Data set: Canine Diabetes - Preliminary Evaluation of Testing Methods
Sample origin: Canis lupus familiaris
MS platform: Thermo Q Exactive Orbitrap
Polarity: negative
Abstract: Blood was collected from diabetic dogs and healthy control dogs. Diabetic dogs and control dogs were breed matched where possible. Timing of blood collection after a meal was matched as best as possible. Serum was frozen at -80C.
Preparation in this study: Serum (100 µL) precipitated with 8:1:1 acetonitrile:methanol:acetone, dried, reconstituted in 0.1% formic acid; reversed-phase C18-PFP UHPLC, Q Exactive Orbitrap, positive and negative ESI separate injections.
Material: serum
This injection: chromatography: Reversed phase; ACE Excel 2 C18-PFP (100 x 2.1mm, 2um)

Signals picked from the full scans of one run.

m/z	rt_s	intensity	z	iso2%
304.048	47	2.1e5	-	-
349.094	47	1.8e5	-	-
311.073	47	1.6e5	-	-
218.078	47	1.5e5	-	-
78.985	47	1.4e5	-	-
300.036	47	1.3e5	-	-
335.023	47	1.2e5	-	-
221.951	47	1.1e5	-	-
154.928	47	1.0e5	-	-
371.165	47	9.1e4	-	-
258.023	47	8.8e4	-	-
250.947	47	7.5e4	-	-
270.750	47	7.3e4	-	-
377.085	47	5.0e5	1	34
136.877	47	3.1e5	-	-
286.066	47	3.0e5	-	-
306.968	47	1.9e5	-	-
346.091	47	1.7e5	-	-
332.066	47	1.4e5	-	-
212.023	47	1.1e5	-	-
175.047	47	1.1e5	-	-
316.097	47	1.1e5	-	-
371.112	47	8.9e4	-	-
283.967	47	8.2e4	-	-
283.988	47	8.0e4	-	-
333.059	47	4.1e5	1	31
138.875	47	3.7e5	-	-
264.083	47	3.6e5	-	-
366.057	47	1.7e5	-	-
333.978	47	1.6e5	-	-
204.905	47	1.4e5	-	-
197.013	47	1.4e5	-	-
79.957	47	1.3e5	-	-
224.804	47	1.3e5	-	-
140.872	47	1.1e5	-	-
280.104	47	1.0e5	-	-
237.015	47	9.6e4	-	-
342.104	47	6.0e5	1	-
164.836	47	5.0e5	-	-
201.802	47	4.9e5	-	-
71.013	47	4.2e5	-	-
154.919	47	3.6e5	-	-
196.028	47	2.2e5	-	-
193.815	47	2.2e5	-	-
88.965	47	1.7e5	-	-
143.046	47	1.5e5	-	-
181.061	47	1.3e5	-	-
315.057	47	1.1e5	-	-
355.088	47	1.1e5	-	-
262.942	47	1.0e5	-	-
226.801	47	9.1e4	-	-
313.023	47	8.4e4	-	-
332.132	47	8.3e4	-	-
273.939	47	7.3e4	-	-
266.981	48	3.9e5	-	-
271.067	48	3.6e5	-	-
198.840	48	2.9e5	-	-
247.007	48	2.5e5	-	-
368.052	48	1.3e5	-	-
89.075	48	1.0e5	-	-
258.923	48	9.6e4	-	-
253.049	48	9.4e4	-	-
196.811	48	9.0e4	-	-
356.120	48	8.6e4	-	-
158.847	48	8.5e4	-	-
157.242	48	7.5e4	-	-
166.029	48	4.1e5	-	-
196.842	48	3.8e5	-	-
250.972	48	1.4e5	-	-
236.963	48	1.3e5	-	-
116.035	48	1.2e5	-	-
344.076	48	9.1e4	-	-
274.951	48	8.8e4	-	-
243.984	48	8.1e4	-	-
260.125	48	7.6e4	-	-
194.010	48	7.5e4	-	-
225.025	48	5.7e5	-	-
214.996	48	4.2e5	-	-
102.056	48	2.6e5	-	-
188.031	48	1.7e5	-	-
112.015	48	1.6e5	-	-
74.961	48	1.6e5	-	-
238.961	48	1.4e5	-	-
485.129	48	1.3e5	-	-
272.954	48	9.8e4	-	-
132.946	48	9.2e4	-	-
312.090	48	8.9e4	-	-
487.128	48	8.8e4	-	-
431.104	48	8.1e4	-	-
283.105	48	7.5e4	-	-
252.969	48	7.2e4	-	-
140.010	48	2.9e5	-	-
310.092	48	1.8e5	-	-
156.029	48	1.5e5	-	-
155.021	48	1.4e5	-	-
297.066	48	9.8e4	-	-
544.250	48	9.5e4	-	-
427.171	48	7.3e4	-	-
97.004	48	5.4e5	-	-
119.947	48	2.4e5	-	-
702.292	48	1.1e5	-	-
173.965	48	1.0e5	-	-
196.910	48	1.0e5	-	-
351.057	48	1.0e5	-	-
220.032	48	9.9e4	-	-
209.961	48	8.7e4	-	-
121.944	48	7.9e4	-	-
214.039	49	1.5e5	-	-
398.093	49	1.5e5	-	-
255.003	49	7.2e4	-	-
148.025	49	8.1e4	-	-
115.999	49	7.7e4	-	-
132.067	49	1.7e5	-	-
178.040	49	8.1e4	-	-
387.040	49	7.8e4	-	-
172.970	49	7.2e4	-	-
176.043	49	5.0e5	-	-
130.023	49	1.7e5	-	-
310.077	49	1.4e5	-	-
176.020	49	8.0e4	-	-
168.033	49	7.4e4	-	-
290.055	49	7.2e4	-	-
235.010	49	3.4e5	-	-
253.020	49	1.7e5	-	-
228.064	49	1.5e5	-	-
289.069	49	1.4e5	-	-
175.072	49	1.0e5	-	-
310.115	49	9.8e4	-	-
82.954	50	6.3e5	-	-
184.074	50	4.2e5	1	39
194.103	50	4.0e5	1	-
189.088	50	1.7e5	-	-
162.977	50	1.4e5	-	-
88.899	50	1.2e5	-	-
216.939	50	9.8e4	-	-
286.955	50	9.0e4	-	-
170.057	50	8.0e4	-	-
387.078	50	1.0e5	-	-
249.042	50	9.2e4	-	-
198.008	50	7.5e4	-	-
369.067	50	3.8e5	-	-
84.951	50	2.2e5	-	-
89.075	50	1.4e5	-	-
216.010	50	1.0e5	-	-
125.024	50	8.0e4	-	-
299.098	50	7.3e4	-	-
189.040	50	4.7e5	1	-
273.120	50	3.5e5	1	-
127.051	50	2.0e5	-	-
131.010	50	1.2e5	-	-
173.007	50	9.6e4	-	-
281.051	50	9.6e4	-	-
203.067	50	1.7e5	-	-
171.030	50	1.6e5	-	-
152.986	50	1.5e5	-	-
304.982	50	1.5e5	-	-
219.032	50	1.0e5	-	-
249.957	50	9.9e4	-	-
136.863	50	9.8e4	-	-
237.992	50	9.7e4	-	-
88.901	50	7.5e4	-	-
236.971	51	2.1e5	-	-
171.043	51	1.7e5	-	-
210.008	51	8.8e4	-	-
114.020	51	2.9e5	-	-
211.028	51	2.0e5	-	-
178.884	51	1.9e5	-	-
87.003	51	1.4e5	-	-
182.050	51	9.0e4	-	-
136.932	51	8.5e4	-	-
329.073	51	8.5e4	-	-
193.024	51	7.9e4	-	-
263.981	51	7.7e4	-	-
72.992	51	6.4e5	-	-
114.056	51	3.0e5	-	-
318.992	51	2.8e5	-	-
115.004	51	2.8e5	-	-
239.041	51	2.1e5	-	-
158.046	51	1.8e5	-	-
166.924	51	1.5e5	-	-
275.054	51	1.4e5	-	-
340.974	51	1.2e5	-	-
184.986	51	1.1e5	-	-
132.995	51	9.8e4	-	-
316.739	51	8.3e4	-	-
252.907	51	7.8e4	-	-
223.024	51	5.6e5	1	-
312.942	51	3.3e5	-	-
158.847	51	1.1e5	-	-
145.008	51	9.7e4	-	-
231.955	51	8.4e4	-	-
290.967	51	7.6e4	-	-
277.042	52	5.8e5	1	-
232.974	52	1.1e5	-	-
271.009	52	8.8e4	-	-
181.071	52	8.7e4	-	-
280.997	52	7.7e4	-	-
279.066	52	7.4e4	-	-
323.073	52	4.8e5	1	-
182.013	52	4.6e5	-	-
